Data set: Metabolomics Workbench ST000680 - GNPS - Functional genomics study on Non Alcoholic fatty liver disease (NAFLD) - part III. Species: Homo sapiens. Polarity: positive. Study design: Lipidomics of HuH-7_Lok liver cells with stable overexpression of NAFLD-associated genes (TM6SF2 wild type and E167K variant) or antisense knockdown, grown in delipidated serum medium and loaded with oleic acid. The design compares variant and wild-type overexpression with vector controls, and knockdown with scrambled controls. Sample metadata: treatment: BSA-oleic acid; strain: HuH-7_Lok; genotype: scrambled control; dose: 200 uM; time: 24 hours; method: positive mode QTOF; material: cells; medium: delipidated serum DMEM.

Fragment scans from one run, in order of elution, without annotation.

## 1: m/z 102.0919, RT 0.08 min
data = {102.0886: 84, 60.0816: 21, 60.0455: 100}

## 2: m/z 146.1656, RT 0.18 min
data = {146.1641: 100, 129.1379: 19, 112.1118: 26, 84.0816: 16, 72.0819: 68, 58.0674: 5}

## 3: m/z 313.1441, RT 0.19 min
data = {313.1443: 59, 239.0657: 5, 205.0855: 34, 149.0229: 100, 91.0552: 75}

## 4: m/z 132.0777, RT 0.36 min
data = {132.0767: 100, 114.0664: 4, 90.0560: 53, 87.0551: 4, 86.0974: 14}

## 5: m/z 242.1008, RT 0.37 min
data = {224.0882: 4, 188.8242: 12, 186.8294: 6, 183.0058: 26, 165.9668: 12, 160.0342: 100, 114.8936: 34, 112.8961: 37, 58.0654: 5}

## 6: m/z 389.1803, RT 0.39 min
data = {329.0588: 5, 314.9885: 5, 307.0914: 7, 306.9116: 23, 291.9726: 8, 291.0190: 6, 290.9621: 10, 290.9048: 100, 290.7944: 7, 289.9629: 5, 224.9838: 5, 209.0138: 18, 208.0121: 7, 192.9819: 21, 191.9825: 19, 166.9503: 22, 150.9772: 10, 136.9397: 56, 116.8916: 5, 114.8940: 11, 112.8957: 20, 96.9259: 8}

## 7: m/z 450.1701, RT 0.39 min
data = {415.2239: 13, 367.9364: 11, 351.9182: 100, 351.8007: 10, 321.8986: 11, 294.8753: 30, 293.9631: 12, 293.8777: 11, 292.8725: 31, 291.9743: 14, 285.9752: 18, 270.8291: 11, 241.9934: 11, 201.9337: 15, 195.9778: 74, 193.9926: 14, 193.9802: 16, 191.9815: 24, 165.9658: 16, 136.9394: 16, 114.8925: 28, 112.8952: 58}

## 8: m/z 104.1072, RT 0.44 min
data = {104.1085: 100, 60.0835: 30, 59.0756: 2, 58.0677: 21}

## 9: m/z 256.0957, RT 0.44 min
data = {256.0976: 100, 239.1429: 15, 239.1281: 19, 238.1369: 6, 221.1257: 5, 221.1091: 4, 213.1921: 5, 197.9749: 5, 197.0233: 17, 196.1433: 6, 195.9793: 10, 193.1226: 5, 181.9629: 14, 180.0009: 8, 169.0857: 7, 163.0752: 39, 135.0792: 10, 123.0835: 6, 112.8959: 7, 111.0468: 8, 105.0345: 12, 59.0520: 4}

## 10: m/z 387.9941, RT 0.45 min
data = {387.9962: 61, 371.3005: 10, 353.2862: 4, 353.1881: 4, 352.2482: 6, 306.0543: 9, 305.9709: 14, 305.9221: 5, 290.0467: 8, 290.0159: 25, 289.9616: 42, 289.9149: 19, 233.0847: 7, 231.9903: 4, 208.0136: 95, 193.9865: 5, 191.9829: 100, 165.9693: 5, 129.0542: 7, 111.0439: 4, 106.0725: 12, 105.0702: 18}

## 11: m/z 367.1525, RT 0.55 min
data = {367.1548: 100, 350.2852: 2, 350.2601: 7, 350.1902: 2, 349.2360: 1, 332.2657: 2, 322.3102: 1, 307.2277: 1, 307.1283: 5, 307.0423: 1, 306.9038: 1, 285.1185: 3, 285.0272: 3, 284.9671: 4, 280.1688: 1, 269.1220: 2, 209.1042: 2, 202.9788: 1, 136.9406: 1, 120.9642: 2, 89.1164: 7, 88.1125: 18}

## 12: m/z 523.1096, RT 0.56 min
data = {523.1166: 7, 441.1321: 5, 425.1373: 100}

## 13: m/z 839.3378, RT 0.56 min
data = {839.3391: 14, 453.1666: 100, 425.1358: 33}

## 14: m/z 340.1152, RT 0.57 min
data = {340.1159: 100, 323.2436: 9, 323.1927: 3, 323.1380: 3, 322.2484: 1, 322.1925: 1, 305.1353: 1, 305.1149: 2, 302.2888: 2, 293.1172: 1, 287.0952: 1, 261.1212: 1, 261.0780: 1, 259.1091: 1, 221.0879: 1, 219.1764: 5, 203.1439: 1, 186.2180: 1, 153.0880: 1, 117.0681: 2, 91.0545: 2, 88.1131: 1}

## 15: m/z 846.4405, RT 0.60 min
data = {846.4407: 23, 432.2373: 50, 415.2108: 100, 281.1382: 8, 119.0856: 12}

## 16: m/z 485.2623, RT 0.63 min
data = {485.2637: 100, 468.3787: 2, 468.3407: 3, 468.3221: 2, 468.3091: 2, 450.3545: 1, 425.1484: 1, 284.1818: 2, 283.1755: 2, 71.0625: 30}

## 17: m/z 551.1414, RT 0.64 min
data = {551.1404: 12, 453.1664: 100}

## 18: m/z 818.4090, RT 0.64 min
data = {818.4116: 42, 432.2346: 58, 415.2108: 100, 404.2088: 13, 387.1844: 25, 281.1365: 5, 119.0845: 9}

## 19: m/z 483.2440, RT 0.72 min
data = {483.2475: 100, 466.3773: 2, 466.3510: 2, 466.1883: 2, 466.1662: 1, 425.1736: 1, 423.2310: 1, 415.2126: 20, 309.1312: 1, 303.2219: 1, 281.1367: 2, 230.2503: 1, 135.0787: 2, 133.0858: 1, 119.0861: 8, 97.0794: 2, 69.0462: 17}

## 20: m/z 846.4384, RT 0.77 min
data = {846.4431: 18, 432.2383: 32, 415.2114: 100, 281.1382: 6, 119.0856: 9}

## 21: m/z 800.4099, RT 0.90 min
data = {800.4107: 60, 454.1616: 6, 453.1818: 8, 449.1389: 5, 438.2008: 5, 432.2626: 7, 432.2334: 28, 416.2081: 5, 415.2120: 100, 386.2124: 32, 385.1940: 7, 369.1819: 62, 313.1234: 10, 304.3002: 6, 281.1355: 13, 119.0863: 9}

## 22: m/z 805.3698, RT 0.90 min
data = {805.3692: 47, 437.1938: 100, 391.1747: 13}

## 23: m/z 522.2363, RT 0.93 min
data = {522.2407: 32, 505.2199: 31, 449.1488: 100, 393.0874: 38, 385.1631: 5, 337.0275: 12, 260.9915: 4}

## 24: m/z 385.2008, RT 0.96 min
data = {385.1955: 20, 367.1856: 6, 324.9875: 5, 251.1279: 65, 235.1322: 5, 133.0645: 100}

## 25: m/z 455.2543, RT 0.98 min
data = {455.2533: 100, 453.7310: 1, 438.3520: 1, 437.3571: 1, 420.3516: 2, 402.3585: 2, 402.3365: 2, 395.1133: 1, 384.3296: 3, 59.0622: 23}

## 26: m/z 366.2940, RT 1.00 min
data = {366.2917: 100, 330.3174: 28, 279.0933: 3, 238.2526: 8, 91.0554: 4, 88.1131: 54}

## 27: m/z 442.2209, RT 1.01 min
data = {433.3157: 13, 425.3362: 37, 424.3763: 18, 407.3208: 10, 401.2195: 8, 397.1981: 24, 384.3128: 6, 383.3325: 7, 308.1522: 100, 301.1277: 5, 285.1844: 5, 263.1248: 38, 200.9916: 9, 178.1188: 5, 174.0772: 12, 133.0652: 52, 127.0645: 5, 126.0531: 4, 119.0863: 42, 105.0742: 4, 102.1292: 7, 88.1133: 4}

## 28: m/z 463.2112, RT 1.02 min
data = {463.2125: 100, 454.8317: 2, 454.8236: 3, 445.3471: 1, 422.1968: 2, 422.1773: 4, 422.1520: 3, 419.1342: 2, 381.1250: 3, 358.7624: 1, 330.1194: 1, 245.2035: 5, 233.1704: 2, 184.0842: 1, 133.0848: 1, 117.0912: 2, 59.0621: 16}

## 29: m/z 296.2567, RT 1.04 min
data = {296.2547: 21, 279.1587: 22, 205.0857: 15, 149.0232: 100}

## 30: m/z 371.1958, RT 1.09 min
data = {371.1981: 100, 354.3922: 6, 354.1797: 6, 353.2004: 3, 315.1610: 3, 315.1405: 6, 315.1234: 3, 294.2420: 3, 293.1838: 7, 275.2789: 10, 274.2856: 8, 268.2632: 34, 241.1863: 3, 221.1554: 5, 203.1393: 8, 185.1377: 4, 175.0157: 3, 157.1068: 5, 145.0992: 5, 133.0633: 3, 129.0584: 4, 59.0634: 43}

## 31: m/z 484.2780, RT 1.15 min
data = {484.2792: 100, 467.3593: 85, 327.2038: 24, 283.1769: 4, 273.2413: 4, 229.2183: 5, 177.1107: 7, 133.0861: 11, 89.0608: 9, 88.1142: 3, 59.0623: 9}

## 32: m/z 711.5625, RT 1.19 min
data = {711.5600: 20, 313.3200: 100, 313.2343: 14}

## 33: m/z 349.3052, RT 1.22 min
data = {349.3072: 100, 332.2736: 3, 314.2141: 2, 296.9183: 5, 265.1710: 3, 261.0870: 2, 256.2639: 2, 71.0592: 3, 59.0635: 52}

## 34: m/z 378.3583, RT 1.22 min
data = {378.3567: 100, 361.1991: 6, 361.1071: 6, 343.2914: 4, 343.2090: 6, 337.2019: 4, 295.1812: 5, 263.1935: 5, 259.1552: 7, 257.9626: 7, 256.9659: 5, 185.0800: 11, 129.0178: 6, 100.1131: 23, 88.1127: 91, 83.0928: 7}

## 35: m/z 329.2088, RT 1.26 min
data = {329.2067: 100, 268.2631: 62, 98.9850: 4}

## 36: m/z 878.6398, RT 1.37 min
data = {878.6369: 100, 861.6218: 3, 579.5230: 2, 332.3304: 40}

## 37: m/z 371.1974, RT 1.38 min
data = {371.1996: 100, 355.0646: 10, 353.2614: 4, 336.2949: 7, 336.1847: 4, 315.1911: 2, 308.3007: 2, 284.1377: 4, 282.2446: 2, 268.9797: 3, 215.0789: 10, 204.1355: 2, 185.1220: 3, 159.0349: 1, 159.0180: 7, 147.0678: 3, 129.0540: 5, 111.0387: 2, 101.0629: 4, 96.0944: 2, 59.0629: 24, 58.8882: 1}

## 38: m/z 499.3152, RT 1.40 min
data = {499.3189: 100, 482.3788: 83, 482.3318: 4, 481.3937: 23, 426.2180: 8, 328.2015: 32, 327.2076: 13, 290.9274: 6, 283.1880: 4, 221.1364: 6, 186.0771: 4, 185.0780: 8, 184.0707: 7, 134.0855: 16, 133.0849: 14, 119.0811: 4, 88.1116: 28}

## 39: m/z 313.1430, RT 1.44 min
data = {313.1462: 58, 296.2063: 6, 278.2268: 5, 268.2628: 78, 239.0686: 5, 212.1305: 5, 205.0853: 29, 172.1725: 11, 149.0222: 100, 91.0547: 83}

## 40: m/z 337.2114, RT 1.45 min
data = {337.2099: 63, 279.0882: 7, 59.0630: 100}

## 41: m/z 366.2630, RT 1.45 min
data = {349.2953: 32, 279.0937: 4, 195.1240: 10, 88.1125: 100}

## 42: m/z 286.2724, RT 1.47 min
data = {286.2715: 29, 269.2507: 7, 269.2150: 30, 269.1738: 4, 269.1513: 5, 268.2624: 100, 251.2006: 23, 251.1765: 4, 250.2478: 9, 238.2509: 10, 233.1902: 6, 205.1971: 4}

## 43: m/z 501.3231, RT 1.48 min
data = {501.3271: 100, 484.2762: 3, 458.2531: 1, 442.2816: 1, 380.2606: 29, 273.1729: 4, 126.0363: 3, 122.0707: 19, 59.0629: 2}

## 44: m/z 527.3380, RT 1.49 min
data = {527.3402: 100, 467.1470: 3, 467.1180: 2, 425.1473: 3, 406.2802: 30, 219.1808: 2, 126.0347: 2, 122.0716: 20}

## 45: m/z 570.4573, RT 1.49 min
data = {570.4517: 100, 553.4279: 16, 553.4003: 1, 553.2462: 1, 431.1829: 1, 431.1507: 11, 419.3515: 1, 361.3009: 1, 303.2564: 2, 279.1898: 1, 273.2561: 1, 273.2398: 1, 263.1851: 1, 245.2094: 4, 229.2204: 1, 184.0723: 7, 177.1142: 1, 175.1348: 1, 157.1573: 2, 133.0919: 1, 105.0322: 1, 89.0596: 1}

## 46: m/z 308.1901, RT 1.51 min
data = {308.1873: 36, 291.2498: 34, 291.2226: 5, 291.0481: 5, 290.2084: 5, 273.1355: 11, 267.2292: 9, 267.1636: 100, 266.1361: 5, 233.0591: 4, 225.1388: 4, 179.0468: 16, 162.0235: 7, 151.0947: 15, 116.0181: 5, 89.0596: 6}

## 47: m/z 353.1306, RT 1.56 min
data = {353.1290: 100, 336.2769: 2, 335.2972: 1, 335.2355: 1, 295.1995: 1, 279.2199: 1, 271.1611: 1, 270.1317: 1, 270.1097: 2, 252.1998: 2, 252.1875: 1, 252.1384: 1, 232.9204: 1, 203.1422: 1, 185.1257: 1, 133.0943: 1, 127.0840: 1, 114.0618: 1, 84.0831: 1, 75.1008: 2, 74.0976: 3, 59.0631: 2}

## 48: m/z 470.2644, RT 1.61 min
data = {470.2648: 100, 453.3695: 20, 452.3704: 5, 410.1865: 1, 370.7367: 4, 369.3557: 1, 362.2314: 2, 285.1766: 26, 284.1787: 17, 283.1707: 9, 179.1202: 3, 178.1117: 2, 177.1134: 5, 134.0940: 1, 134.0838: 1, 133.0840: 5, 90.0670: 2, 89.0628: 5, 59.0622: 30}

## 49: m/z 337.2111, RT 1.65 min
data = {337.2096: 65, 279.0940: 6, 277.1995: 6, 59.0635: 100}

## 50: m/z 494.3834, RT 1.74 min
data = {492.7882: 6, 477.2996: 20, 477.2775: 40, 476.2230: 33, 435.2660: 11, 434.2486: 9, 409.1355: 10, 365.1730: 7, 351.1542: 5, 295.2198: 5, 283.1606: 27, 277.2230: 4, 184.0672: 5, 164.0224: 9, 157.0207: 10, 88.1131: 100, 86.0981: 10}

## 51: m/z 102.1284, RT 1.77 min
data = {102.1282: 100, 60.0834: 25, 60.0476: 80}

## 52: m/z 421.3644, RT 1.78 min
data = {421.3595: 100, 404.3020: 6, 403.1498: 6, 386.3418: 15, 368.3304: 6, 361.2005: 6, 361.1442: 11, 338.9622: 7, 334.1887: 1, 326.0417: 4, 305.0863: 1, 256.9976: 4, 239.1469: 2, 231.0265: 4, 231.0143: 10, 169.0164: 6, 143.1503: 4, 143.1224: 3, 120.0756: 3, 104.9964: 4, 88.1132: 2, 59.0643: 24}

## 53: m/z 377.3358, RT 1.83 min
data = {359.2871: 5, 321.0600: 6, 317.0230: 15, 316.9714: 7, 295.2019: 5, 294.2090: 11, 261.0467: 25, 256.9648: 100, 255.1333: 4, 217.0505: 24, 195.1229: 5, 175.1433: 7, 166.0747: 5, 98.9761: 7, 59.0641: 39}

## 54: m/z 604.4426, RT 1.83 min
data = {604.4370: 100, 587.4736: 4, 587.4086: 10, 569.3812: 2, 544.3416: 10, 544.3118: 11, 543.1796: 3, 507.4276: 4, 441.3251: 9, 349.2706: 3, 302.3100: 1, 300.2945: 5, 215.1305: 2, 104.1027: 1, 88.1123: 5, 71.0889: 2}

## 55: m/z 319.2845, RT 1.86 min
data = {301.0969: 14, 214.9495: 52, 151.0957: 100, 133.0847: 18, 119.0829: 13, 98.9785: 12, 89.0619: 7, 59.0618: 18}

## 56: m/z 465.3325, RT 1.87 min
data = {465.3330: 100, 331.1477: 19, 325.2167: 3, 313.1376: 4, 281.1121: 5, 237.1634: 14, 235.1465: 41, 225.0623: 2, 223.1418: 4, 222.1387: 2, 220.1241: 15, 197.0702: 3, 167.0611: 3, 147.0853: 2, 119.0840: 3, 59.0629: 24}

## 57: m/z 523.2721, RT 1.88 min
data = {523.2686: 100, 521.6749: 2, 505.3451: 15, 463.1648: 1, 301.1361: 1, 185.0742: 8, 184.0714: 26, 125.0013: 3, 104.1069: 3, 59.0628: 17}

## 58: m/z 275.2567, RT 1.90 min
data = {257.2699: 15, 256.9641: 100, 231.2476: 5, 219.1775: 28, 191.1017: 18, 174.1316: 6, 154.9781: 24, 128.9527: 7, 113.9493: 32, 107.0711: 18, 95.0885: 9, 89.0585: 9, 59.0614: 18}

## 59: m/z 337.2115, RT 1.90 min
data = {337.2120: 57, 320.2895: 29, 279.0923: 7, 152.0984: 12, 151.0950: 26, 89.0616: 7, 59.0627: 100}

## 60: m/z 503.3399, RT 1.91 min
data = {503.3344: 100, 501.7239: 2, 486.3109: 2, 460.2441: 8, 444.2567: 1, 443.2333: 1, 442.2300: 1, 382.2792: 19, 340.2841: 1, 313.1129: 1, 122.0717: 15}

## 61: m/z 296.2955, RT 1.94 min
data = {279.1577: 20, 205.0849: 18, 149.0226: 100}

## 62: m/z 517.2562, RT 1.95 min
data = {517.2638: 100, 458.2964: 67, 176.1006: 8, 133.0657: 4, 119.0848: 40, 113.1369: 6, 71.0867: 6, 59.0637: 17, 57.0745: 4}

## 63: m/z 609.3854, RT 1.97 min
data = {609.3836: 100, 607.3637: 1, 600.9141: 2, 549.3202: 6, 549.3009: 8, 548.3047: 3, 511.3451: 1, 493.2794: 6, 493.2581: 2, 489.2914: 1, 489.2570: 1, 489.2164: 2, 446.2146: 2, 445.1924: 1, 434.2071: 3, 433.1909: 1, 310.2204: 2, 184.0723: 24, 162.9443: 1, 125.0037: 1, 105.1103: 1, 104.1080: 4}
